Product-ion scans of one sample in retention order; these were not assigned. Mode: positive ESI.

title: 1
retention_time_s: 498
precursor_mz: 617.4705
moz: [233.1133, 234.0779, 248.9119, 268.9970, 279.1274, 289.9550, 308.2649, 309.2729, 311.9581, 349.3248, 374.0772, 399.7278, 447.3301, 468.4304, 477.9815, 496.0182, 521.4363, 532.0283, 532.3665, 539.9929, 558.0305, 582.4864, 597.4897, 598.4995, 614.3575, 614.4998, 615.4487, 617.4614]
rel_int: [158, 220, 158, 152, 165, 214, 255, 158, 158, 186, 186, 152, 152, 220, 179, 172, 165, 152, 165, 241, 179, 152, 158, 186, 158, 165, 234, 999]

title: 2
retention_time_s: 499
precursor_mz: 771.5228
moz: [195.0061, 275.1948, 305.2170, 321.2473, 416.9753, 426.3211, 441.2976, 482.2866, 522.2809, 532.3224, 533.2891, 577.5228, 578.5248, 579.5435, 580.5215, 588.4556, 596.5240, 597.4897, 599.5083, 600.5181, 604.4594, 617.5268, 651.3167, 662.7643, 700.1422, 768.5407, 769.5261, 771.5223]
rel_int: [301, 22, 22, 25, 24, 28, 29, 20, 21, 21, 32, 297, 132, 24, 23, 20, 24, 27, 130, 28, 26, 54, 24, 21, 29, 24, 146, 999]

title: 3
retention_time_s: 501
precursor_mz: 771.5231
moz: [163.1590, 195.0059, 196.0106, 239.2458, 265.2572, 313.2694, 413.2826, 441.2600, 489.2630, 490.2658, 577.5239, 578.5278, 579.5315, 580.0121, 588.5947, 599.5042, 600.5091, 603.5194, 617.5164, 631.0597, 640.4752, 641.4791, 726.4446, 728.7660, 767.5209, 768.9291, 769.5272, 771.5209]
rel_int: [34, 482, 32, 44, 43, 34, 52, 30, 69, 33, 405, 335, 30, 33, 29, 260, 69, 47, 41, 34, 62, 34, 31, 37, 29, 35, 324, 999]

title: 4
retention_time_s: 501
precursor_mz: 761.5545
moz: [184.0808, 261.2335, 280.2361, 306.2536, 307.2350, 313.2866, 315.1864, 324.2627, 342.2806, 360.2787, 454.2798, 456.2804, 565.6860, 577.5347, 591.5134, 592.5192, 597.4992, 603.5351, 604.5594, 614.5054, 616.4924, 725.5607, 726.5423, 743.5508, 744.5433, 757.4718, 759.4778, 761.5479]
rel_int: [199, 478, 310, 279, 645, 571, 199, 440, 385, 236, 999, 472, 205, 217, 515, 261, 248, 261, 230, 223, 205, 248, 416, 596, 211, 248, 434, 292]

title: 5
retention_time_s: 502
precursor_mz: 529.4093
moz: [173.0846, 268.2656, 343.6649, 348.9318, 351.9030, 398.8107, 400.8119, 424.8351, 433.7502, 441.3104, 446.8583, 449.7737, 459.3962, 462.8045, 472.1075, 482.7627, 512.3927, 517.3539, 526.2811, 526.8799, 527.1287, 527.3922, 527.5239, 529.4130]
rel_int: [72, 20, 38, 27, 42, 45, 38, 45, 34, 65, 38, 49, 38, 38, 42, 42, 36, 40, 67, 20, 25, 51, 22, 999]

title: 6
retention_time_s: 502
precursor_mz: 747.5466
moz: [149.1352, 263.2464, 266.2271, 273.1110, 276.2063, 292.2390, 293.2148, 294.2424, 308.2760, 313.2777, 314.3008, 328.2466, 339.2926, 346.2630, 440.2693, 441.2929, 475.2985, 493.3245, 554.0419, 575.5052, 576.5170, 577.5223, 578.5259, 579.5438, 711.5313, 729.5315, 745.4924, 745.6207]
rel_int: [37, 34, 31, 33, 32, 53, 65, 44, 49, 102, 50, 35, 44, 37, 98, 42, 69, 32, 31, 104, 32, 999, 387, 46, 44, 54, 45, 34]

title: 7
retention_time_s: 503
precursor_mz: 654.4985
moz: [235.2106, 256.0870, 278.0740, 301.1435, 309.1613, 353.0879, 372.2671, 377.2278, 382.8447, 442.4091, 445.3369, 449.2601, 456.7766, 460.8182, 466.8451, 498.8253, 503.7572, 520.2579, 554.5222, 569.3458, 573.8111, 577.5277, 628.2445, 630.4673, 634.5555, 651.5607, 651.7560, 654.4998]
rel_int: [62, 72, 70, 52, 48, 40, 50, 44, 38, 50, 58, 72, 68, 42, 42, 50, 38, 42, 44, 44, 38, 40, 64, 46, 42, 42, 68, 999]

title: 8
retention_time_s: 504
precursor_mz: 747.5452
moz: [153.1318, 265.2368, 292.2353, 293.2119, 310.2509, 313.2767, 320.2603, 328.2591, 339.2814, 346.2641, 358.2307, 376.2627, 440.2677, 441.2735, 457.2844, 475.3014, 564.4637, 575.5039, 576.5154, 577.5244, 578.5255, 579.5261, 582.4721, 604.5412, 711.4954, 729.5412, 745.4991, 747.5411]
rel_int: [38, 55, 58, 169, 104, 58, 34, 49, 35, 67, 41, 42, 72, 38, 59, 33, 66, 96, 72, 999, 223, 36, 55, 38, 40, 65, 35, 98]

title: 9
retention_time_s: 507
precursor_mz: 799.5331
moz: [184.0733, 273.1636, 301.9073, 317.2041, 342.0832, 441.3036, 442.3004, 512.2484, 545.1799, 545.5819, 583.2159, 603.5579, 604.5378, 625.5181, 628.4362, 636.4839, 654.5061, 656.5167, 701.6442, 731.4875, 738.7465, 773.6985, 794.5133, 795.5380, 796.5645, 796.8668, 797.5493, 799.5403]
rel_int: [334, 116, 101, 101, 128, 421, 120, 98, 128, 101, 120, 139, 101, 139, 146, 98, 214, 154, 109, 109, 161, 98, 116, 180, 131, 116, 635, 999]

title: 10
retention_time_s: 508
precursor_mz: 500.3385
moz: [222.9203, 226.9548, 244.1613, 301.8741, 307.1578, 309.0040, 320.2084, 322.8791, 340.8816, 371.0995, 383.3255, 390.8689, 420.8241, 421.8250, 427.3747, 438.8098, 440.4404, 455.2872, 456.3135, 457.2945, 495.8195, 497.3713, 498.3066, 498.5058, 500.3375]
rel_int: [163, 227, 92, 92, 92, 156, 163, 319, 78, 177, 213, 184, 305, 184, 99, 92, 78, 205, 298, 92, 92, 156, 78, 106, 999]

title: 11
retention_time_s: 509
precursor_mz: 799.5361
moz: [184.0808, 195.0086, 313.2907, 314.2817, 375.2494, 384.2855, 389.2448, 422.2507, 441.2914, 442.3153, 493.3103, 511.2245, 539.3018, 576.4558, 600.4539, 608.4782, 626.5839, 636.4936, 654.5020, 663.6737, 668.5123, 711.5010, 754.4653, 779.5253, 795.5154, 796.5273, 797.5453, 799.5364]
rel_int: [48, 57, 70, 48, 54, 59, 59, 70, 135, 89, 48, 85, 48, 65, 48, 48, 65, 65, 126, 50, 72, 80, 52, 57, 78, 169, 187, 999]

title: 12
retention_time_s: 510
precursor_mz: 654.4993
moz: [157.0933, 190.0968, 296.0545, 311.2941, 313.2932, 325.2931, 330.1630, 338.8486, 341.2968, 378.2561, 395.7994, 409.2533, 476.8145, 479.4211, 481.3771, 487.3254, 492.3480, 494.3302, 497.3252, 505.7473, 520.7866, 523.7825, 580.3806, 588.8577, 589.7707, 596.4774, 652.4299, 654.4933]
rel_int: [60, 72, 54, 54, 60, 77, 52, 63, 86, 74, 52, 83, 54, 77, 60, 80, 54, 54, 63, 66, 112, 66, 52, 54, 54, 60, 60, 999]

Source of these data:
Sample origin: Cyanobacteria
Instrument: microTOF LC
Study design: Extracts of freshwater cyanobacteria strains from a culture collection were profiled by LC-MS. Crude extracts and selected fractions (75% and 100% MeOH) after C8 chromatography were analysed. No explicit comparison is designed.
Preparation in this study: Crude extracts and 75% and 100% MeOH fractions after C8 chromatography; analysed by LC-MS on a microTOF LC instrument.
Sample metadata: material: culture extract; method: microTOF LC; setting: freshwater
Study: Freshwater Cyanobacteria Crudes and Fractions University of Hawaii at Manoa
MassIVE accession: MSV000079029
